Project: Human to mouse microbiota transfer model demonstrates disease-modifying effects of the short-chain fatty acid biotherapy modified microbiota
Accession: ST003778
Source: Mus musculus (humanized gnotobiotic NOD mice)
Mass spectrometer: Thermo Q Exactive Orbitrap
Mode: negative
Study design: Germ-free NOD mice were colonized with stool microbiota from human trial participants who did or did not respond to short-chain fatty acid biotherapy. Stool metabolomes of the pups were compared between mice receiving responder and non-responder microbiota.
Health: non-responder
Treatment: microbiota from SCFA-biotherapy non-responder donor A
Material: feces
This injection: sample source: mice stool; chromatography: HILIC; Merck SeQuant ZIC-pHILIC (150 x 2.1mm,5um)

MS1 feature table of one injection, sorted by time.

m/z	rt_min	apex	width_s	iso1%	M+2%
484.3144	4.88	1.1e6	13	-	-
341.6584	4.88	9.4e5	11	-	-
619.4232	4.88	9.3e5	5	-	-
489.3205	4.88	7.1e5	7	-	-
363.2175	4.88	6.7e5	6	-	-
245.6447	4.88	5.3e5	8	-	-
277.1563	4.89	2.1e6	11	-	-
377.1731	4.89	8.9e5	11	-	-
809.4693	4.91	1.9e6	15	-	-
474.3668	4.91	1.5e6	14	-	-
425.2896	4.91	1.2e6	7	-	-
475.3058	4.91	1.1e6	10	-	-
464.3057	4.91	8.6e5	16	-	-
297.0975	4.91	6.4e5	7	-	-
333.1466	4.91	6.4e5	11	-	-
511.1235	4.92	8.2e5	5	-	-
392.1837	4.94	1.1e6	22	-	-
471.1711	4.94	9.2e5	9	-	-
337.0927	4.94	9.1e5	10	-	-
463.3061	4.94	8.9e5	12	-	-
258.0853	4.94	6.6e5	9	-	-
425.1899	4.95	8.9e5	7	-	-
277.1227	4.95	6.9e5	9	-	-
228.6344	4.97	2.1e6	7	-	-
339.1808	4.97	1.6e6	9	-	-
253.1082	4.97	1.4e6	29	-	-
299.1864	4.97	1.2e6	7	-	-
387.1537	4.97	1.1e6	24	-	-
332.1151	4.97	1.0e6	19	-	-
240.0903	4.97	9.6e5	5	-	-
371.2074	4.97	9.3e5	5	-	-
443.2268	4.97	9.1e5	19	-	-
267.1353	4.97	9.0e5	14	-	-
265.1199	4.97	8.5e5	7	-	-
407.2212	4.97	7.6e5	7	-	-
241.1150	4.98	2.5e6	6	-	-
276.6382	4.98	2.2e6	5	-	-
653.3381	4.98	2.2e6	8	-	-
324.1578	4.98	2.1e6	10	30	-
283.1324	4.98	2.1e6	6	-	-
215.6176	4.98	2.1e6	5	-	-
200.5943	4.98	2.0e6	7	-	-
347.2436	4.98	1.8e6	8	-	-
539.2506	4.98	1.8e6	6	-	-
269.1273	4.98	1.6e6	6	-	-
205.6009	4.98	1.6e6	5	-	-
266.1272	4.98	1.5e6	7	-	-
418.1906	4.98	1.5e6	8	-	-
289.1656	4.98	1.5e6	7	-	-
357.1668	4.98	1.5e6	10	-	-
319.1298	4.98	1.5e6	8	-	-
313.1655	4.98	1.4e6	7	-	-
193.0705	4.98	1.3e6	9	-	-
162.0232	4.98	1.3e6	8	-	-
358.1422	4.98	1.3e6	12	-	-
278.1033	4.98	1.3e6	39	-	-
293.1343	4.98	1.3e6	5	-	-
540.2562	4.98	1.3e6	6	-	-
204.5930	4.98	1.3e6	4	-	-
417.2489	4.98	1.2e6	6	-	-
391.1532	4.98	1.2e6	6	-	-
232.6424	4.98	1.1e6	6	-	-
245.1394	4.98	1.1e6	17	-	-
235.0811	4.98	1.1e6	9	-	-
400.1776	4.98	1.1e6	5	-	-
209.1184	4.98	1.0e6	8	-	-
426.2216	4.98	9.8e5	21	-	-
409.2595	4.98	9.5e5	13	-	-
406.1980	4.98	9.4e5	12	-	-
338.1725	4.98	9.1e5	9	-	-
307.0832	4.98	8.6e5	43	-	-
319.2126	4.98	8.6e5	9	-	-
390.2018	4.98	8.6e5	13	-	-
367.1029	4.98	8.4e5	60	-	-
314.1247	4.98	8.2e5	18	-	-
287.1629	4.98	8.2e5	7	-	-
271.1914	4.98	8.0e5	9	-	-
256.1399	4.98	7.8e5	6	-	-
217.1081	4.98	7.3e5	63	-	-
333.2074	4.98	7.2e5	10	-	-
230.1034	4.98	6.8e5	9	-	-
173.1183	4.98	6.6e5	8	-	-
318.1508	5.00	2.3e6	5	-	-
203.0835	5.00	2.3e6	8	-	-
327.1814	5.00	2.2e6	7	-	-
150.0974	5.00	2.1e6	6	-	-
253.1449	5.00	2.1e6	7	-	-
257.1759	5.00	2.0e6	5	-	-
300.1930	5.00	2.0e6	7	-	-
403.2329	5.00	2.0e6	7	-	-
244.6058	5.00	1.9e6	5	-	-
448.2373	5.00	1.9e6	7	-	-
219.5879	5.00	1.8e6	7	-	-
393.2645	5.00	1.7e6	8	-	-
214.1085	5.00	1.7e6	6	-	-
236.0899	5.00	1.7e6	6	-	-
355.1762	5.00	1.5e6	6	-	-
202.0758	5.00	1.5e6	7	-	-
264.6235	5.00	1.4e6	5	-	-
471.2419	5.00	1.4e6	14	-	-
